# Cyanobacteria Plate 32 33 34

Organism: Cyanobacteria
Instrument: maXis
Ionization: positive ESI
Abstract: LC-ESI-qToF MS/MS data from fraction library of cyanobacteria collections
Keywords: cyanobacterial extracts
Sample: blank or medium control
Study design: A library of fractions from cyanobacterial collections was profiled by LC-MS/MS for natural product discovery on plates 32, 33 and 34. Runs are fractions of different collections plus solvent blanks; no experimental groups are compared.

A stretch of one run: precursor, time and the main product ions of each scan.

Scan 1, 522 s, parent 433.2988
strong (>30%): 213.0058 229.0013 433.2974
medium (5-30%): 164.9841 179.0008 180.9799 182.9950 194.9957 196.9726 197.0111 198.9929 210.9887 214.0056 214.9854 215.9841 232.9900 247.0139 281.1040

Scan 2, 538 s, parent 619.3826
strong (>30%): 289.9405 351.9579 393.9692 413.9726 475.9911 477.9903 540.0055 558.0102
medium (5-30%): 373.9705 395.9652

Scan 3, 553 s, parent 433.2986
strong (>30%): 433.2985
medium (5-30%): 164.9859 179.0012 180.0020 180.9815 194.9951 197.0123 198.9910 200.9884 210.9901 213.0051 214.0074 214.9868 228.9992 230.9862 232.9966 247.0093 281.1036

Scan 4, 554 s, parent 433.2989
strong (>30%): 179.0017 433.2981
medium (5-30%): 164.9849 165.9864 180.0008 180.9803 194.9959 196.9762 197.0116 198.9907 210.9898 213.0072 214.9877 229.0012 230.0024 247.0154 263.0916 281.1049

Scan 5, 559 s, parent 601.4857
strong (>30%): 179.0008 194.9971 213.0057 214.9857 229.0015 601.4843
medium (5-30%): 164.9859 165.9841 180.9801 181.9822 196.9772 197.0119 198.9888 210.9906 230.0031 230.9908 247.0121 283.0912

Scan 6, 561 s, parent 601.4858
strong (>30%): 197.0108 213.0073 229.0018 601.4846
medium (5-30%): 151.0208 164.9855 179.0008 179.9994 180.9812 181.9773 194.9953 198.9919 199.9901 210.9913 214.9865 215.9849 232.9990 247.0176

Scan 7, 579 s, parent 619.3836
strong (>30%): 183.0121 194.9961 199.0042 213.0025 393.9649 411.9806 415.9669 540.0096 558.0088 617.3884 617.5105 619.3888
medium (5-30%): 201.0241 331.9493 373.9611 455.9886 475.9928 477.9896

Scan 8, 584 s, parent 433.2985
strong (>30%): 179.0016 213.0064 229.0003 433.2986
medium (5-30%): 164.9855 180.9804 194.9974 195.9955 197.0122 198.9905 210.9887 214.9850 229.9969 230.9995 232.9946 267.0895 281.1055 297.0981

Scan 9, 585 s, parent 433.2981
strong (>30%): 433.2971
medium (5-30%): 164.9857 179.0009 180.0002 194.9955 195.9947 197.0139 198.9900 210.9900 211.9919 213.0079 214.0068 214.9861 229.0024 231.0085 232.9944 247.0104 281.1042

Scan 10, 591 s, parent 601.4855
strong (>30%): 179.0029 194.9959 197.0112 210.9907 213.0056 229.0002 601.4862
medium (5-30%): 164.9863 180.9800 195.9955 196.9771 198.9910 199.9881 214.0056 214.9853 230.0000 232.9964 247.0137

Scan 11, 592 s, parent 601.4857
strong (>30%): 179.0006 194.9953 197.0120 213.0058 214.9864 229.0023 601.4846
medium (5-30%): 164.9853 180.0028 180.9810 182.9995 195.9949 196.9742 198.9914 210.9904 230.0040 232.9959 247.0094

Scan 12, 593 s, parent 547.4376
strong (>30%): 209.0482 547.4356
medium (5-30%): 193.0521 194.0540 195.0448 210.0475 211.0578 293.1392 294.1431 529.4288
weak (<5%): 165.1622 268.1109

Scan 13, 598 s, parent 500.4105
strong (>30%): 123.0090 139.0038 154.9996 157.0147 173.0092 225.1116 393.2979 477.3951 478.3957 500.4113
medium (5-30%): 124.0087 171.0261 174.0088 181.0518 207.1042 241.1089 394.3026 459.3844

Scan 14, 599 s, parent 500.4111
strong (>30%): 123.0096 139.0038 154.9982 157.0154 173.0099 207.1038 225.1127 393.3000 477.3969 478.3958 500.4103
medium (5-30%): 153.0211 171.0288 174.0100 181.0534 241.1108 394.3080 411.3116

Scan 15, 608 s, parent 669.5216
strong (>30%): 339.2285 507.4128 669.5199
medium (5-30%): 153.0007 194.9938 197.0022 340.2312 341.2221 417.2260 508.4219 509.4123 517.3931 583.4084 643.5997 644.5904 653.4928 654.4948 655.4932

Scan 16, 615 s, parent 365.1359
strong (>30%): 365.1368
medium (5-30%): 363.1838

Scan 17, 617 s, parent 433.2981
strong (>30%): 229.0022 433.2989
medium (5-30%): 164.9845 179.0014 179.9990 181.9811 182.9823 194.9951 196.9745 197.0105 198.9910 199.9872 210.9901 213.0070 214.9833 247.0102 263.0943 281.1064

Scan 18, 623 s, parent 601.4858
strong (>30%): 213.0061 229.0015 601.4848
medium (5-30%): 164.9847 165.9848 179.0006 180.0004 180.9812 194.9960 196.9764 197.0109 198.0103 198.9934 210.9906 214.9873 231.0057 247.0123 267.0888

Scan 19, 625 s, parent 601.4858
strong (>30%): 179.0010 194.9959 197.0120 213.0067 214.9857 229.0013 601.4855
medium (5-30%): 164.9857 180.9803 195.9940 196.9768 198.9941 210.9909 214.0067 230.0025 232.9955 247.0106 267.0911

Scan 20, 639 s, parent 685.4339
strong (>30%): 359.0293 429.0901 685.4345
medium (5-30%): 149.0456 167.0556 221.0794 225.0427 239.0948 240.0935 285.0124 299.0639 341.0167 355.0709 356.0708 360.0301 418.9941 430.0899 431.0852

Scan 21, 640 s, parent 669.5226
strong (>30%): 339.2277 507.4117 669.5227
medium (5-30%): 194.9961 197.0108 213.0053 230.9905 340.2274 341.2233 399.2097 415.2213 507.5018 508.4137 509.4225 583.3969 643.5884 653.4838 667.6312

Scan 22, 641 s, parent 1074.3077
strong (>30%): 299.0607 355.0700 356.0686 359.0265 371.0992
medium (5-30%): 223.0627 225.0423 281.0518 285.0092 300.0609 341.0189 357.0663 358.0639 360.0274 429.0872 445.1196 446.1094 1074.3003

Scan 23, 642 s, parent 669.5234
strong (>30%): 339.2285 507.4154 669.5239
medium (5-30%): 179.0004 198.0094 210.9890 229.0037 340.2309 341.2225 508.4193 509.4182 583.4070 584.4173 651.5162 652.5129 654.4913 655.4946
weak (<5%): 281.1050

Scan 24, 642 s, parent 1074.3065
strong (>30%): 299.0620 355.0696 356.0689 359.0288 371.0997 429.0876
medium (5-30%): 266.9972 281.0508 285.0109 300.0628 357.0638 360.0328 362.0255 372.1031 373.0968 445.1227 446.1212 519.1368

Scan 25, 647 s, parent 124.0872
strong (>30%): 124.0870
medium (5-30%): 123.0911

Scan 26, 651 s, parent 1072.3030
strong (>30%): 299.0617 355.0700 357.0649 359.0272 371.1002 429.0896
medium (5-30%): 223.0626 225.0427 281.0488 283.0469 285.0073 341.0180 356.0700 360.0275 416.0314 430.0855 445.1194 447.1190

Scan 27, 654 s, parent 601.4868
strong (>30%): 179.0012 194.9965 197.0119 213.0068 229.0021 601.4874
medium (5-30%): 164.9860 180.9810 195.9975 196.9747 198.9900 199.9912 210.9917 214.0058 214.9859 230.0019 247.0110 267.0864

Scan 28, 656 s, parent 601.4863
strong (>30%): 179.0009 194.9955 197.0113 213.0058 214.9863 229.0028 601.4860
medium (5-30%): 164.9843 180.9807 181.9823 195.9964 196.9766 198.0108 198.9915 210.9915 214.0073 232.9956 247.0136

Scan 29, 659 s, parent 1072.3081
strong (>30%): 299.0604 355.0708 356.0691 359.0287 371.1012 372.1028
medium (5-30%): 223.0626 225.0428 281.0519 285.0098 341.0196 357.0691 360.0329 429.0871 445.1226 446.1211 577.1246 1072.3097

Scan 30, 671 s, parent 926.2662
strong (>30%): 285.0096 299.0622 355.0705 356.0690 359.0291 371.1020 445.1200 626.2219 627.2197 923.5296
medium (5-30%): 223.0625 357.0695 373.1017 585.2105 625.2188 645.2274 922.5287 924.5267

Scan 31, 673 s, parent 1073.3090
strong (>30%): 299.0618 355.0713 356.0726 359.0292 371.1016 445.1201
medium (5-30%): 223.0636 281.0526 285.0099 300.0607 341.0163 357.0683 360.0308 372.1009 373.0967 429.0902 447.1211 1073.3182

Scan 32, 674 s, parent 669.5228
strong (>30%): 339.2273 507.4135 508.4223 669.5233
medium (5-30%): 178.9996 194.9972 213.0099 311.2995 312.2972 340.2289 415.2223 416.2287 509.4129 583.4106 601.4754 652.4988 653.4919 667.5052

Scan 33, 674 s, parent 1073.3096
strong (>30%): 285.0078 299.0617 355.0699 356.0711 359.0291 371.1020 429.0893
medium (5-30%): 223.0644 239.0950 281.0521 300.0661 341.0190 357.0685 360.0271 372.1041 445.1211 446.1205 1073.3046

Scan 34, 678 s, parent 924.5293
strong (>30%): 285.0096 299.0626 355.0703 359.0273 371.1006 445.1185 625.2195 626.2221 627.2205 643.2314 921.5252 922.5334
medium (5-30%): 356.0683 372.1019 583.2065 593.1943 628.2189 903.5116

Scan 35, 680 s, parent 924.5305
strong (>30%): 299.0615 355.0691 371.1018 445.1199 625.2199 626.2261 627.2175 643.2318 644.2335 921.5311 922.5276
medium (5-30%): 223.0664 285.0099 359.0277 583.2084 593.1960 645.2295 924.5331

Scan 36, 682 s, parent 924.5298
strong (>30%): 299.0639 355.0707 359.0287 371.0992 445.1171 625.2216 626.2198 627.2200 643.2315 644.2318 921.5299 922.5320 924.5370
medium (5-30%): 285.0109 300.0625 372.1030 628.2218 645.2311

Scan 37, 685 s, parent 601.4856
strong (>30%): 179.0018 194.9963 197.0116 213.0070 214.9848 229.0018 601.4854
medium (5-30%): 164.9846 180.0005 180.9800 195.9963 196.9767 198.9906 210.9908 215.9858 230.0028 232.9950 247.0119

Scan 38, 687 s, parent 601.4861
strong (>30%): 179.0010 194.9965 197.0109 213.0060 214.9862 229.0008 601.4856
medium (5-30%): 164.9852 179.9999 180.9788 195.9967 196.9738 198.9906 199.9944 210.9907 230.0018 232.9977 247.0127

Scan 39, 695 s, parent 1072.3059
strong (>30%): 285.0087 299.0616 355.0695 356.0699 359.0282 371.1013 372.0989 445.1168
medium (5-30%): 223.0623 225.0443 281.0497 300.0627 341.0189 357.0651 361.0265 429.0900 519.1364 1072.3069

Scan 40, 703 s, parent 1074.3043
strong (>30%): 299.0613 355.0704 356.0702 359.0284 371.1016
medium (5-30%): 223.0613 281.0519 285.0085 341.0179 357.0682 360.0316 361.0312 372.1025 373.0956 429.0870 445.1198 446.1216 1074.3081

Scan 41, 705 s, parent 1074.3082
strong (>30%): 299.0630 355.0711 356.0706 359.0289 371.1016
medium (5-30%): 285.0103 341.0177 357.0675 360.0315 361.0277 372.1017 373.0991 429.0911 430.0875 431.0925 445.1166 446.1224 1074.3076

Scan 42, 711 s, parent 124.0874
strong (>30%): 124.0875
weak (<5%): 107.0604

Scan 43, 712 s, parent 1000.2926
strong (>30%): 223.0638 285.0118 299.0618 355.0690 356.0710 359.0277 371.1017 372.1031 445.1189 1000.2968
medium (5-30%): 225.0433 281.0507 341.0195 357.0697 373.0956 429.0870 446.1207 447.1166

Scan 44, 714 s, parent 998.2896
strong (>30%): 355.0695 356.0690 359.0289 371.1013 372.1030 445.1212
medium (5-30%): 223.0631 225.0392 281.0524 285.0105 293.1386 299.0629 300.0645 341.0138 357.0713 429.0901 446.1185 519.1338

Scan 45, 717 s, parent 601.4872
strong (>30%): 179.0009 194.9958 197.0109 213.0060 214.9863 229.0022 601.4860
medium (5-30%): 164.9853 180.9810 195.9967 196.9755 198.0135 198.9919 210.9913 214.0052 230.0023 232.9975 247.0120

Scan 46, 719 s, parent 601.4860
strong (>30%): 194.9952 229.0017 601.4860
medium (5-30%): 164.9857 179.0008 180.9806 196.9748 197.0118 198.0107 198.9888 210.9904 213.0061 214.0069 214.9862 230.0027 230.9955 247.0143 281.1039

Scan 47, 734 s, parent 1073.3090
strong (>30%): 225.0424 281.0499 299.0612 355.0701 356.0701 359.0281 371.0993 445.1197
medium (5-30%): 223.0640 239.0968 285.0093 300.0633 341.0193 357.0666 372.1040 373.0934 429.0900 1073.3068

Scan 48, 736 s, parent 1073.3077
strong (>30%): 299.0627 355.0700 356.0707 359.0272 371.1013 429.0884
medium (5-30%): 223.0648 281.0503 285.0085 341.0173 357.0688 360.0285 372.1015 373.0972 430.0861 445.1231 446.1210 1073.3055

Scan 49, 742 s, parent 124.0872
strong (>30%): 124.0870
weak (<5%): 107.0591

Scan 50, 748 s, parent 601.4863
strong (>30%): 197.0111 213.0062 229.0010 601.4846
medium (5-30%): 164.9853 179.0009 180.9817 181.9786 194.9960 196.9750 198.9913 210.9901 214.0058 214.9863 215.9855 230.0034 231.0043 247.0108

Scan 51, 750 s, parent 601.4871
strong (>30%): 179.0006 194.9956 213.0072 229.0018 601.4868
medium (5-30%): 164.9865 179.9978 180.9814 182.9938 196.9769 197.0114 198.9905 210.9908 214.9856 230.0019 232.9974 247.0112 267.0885
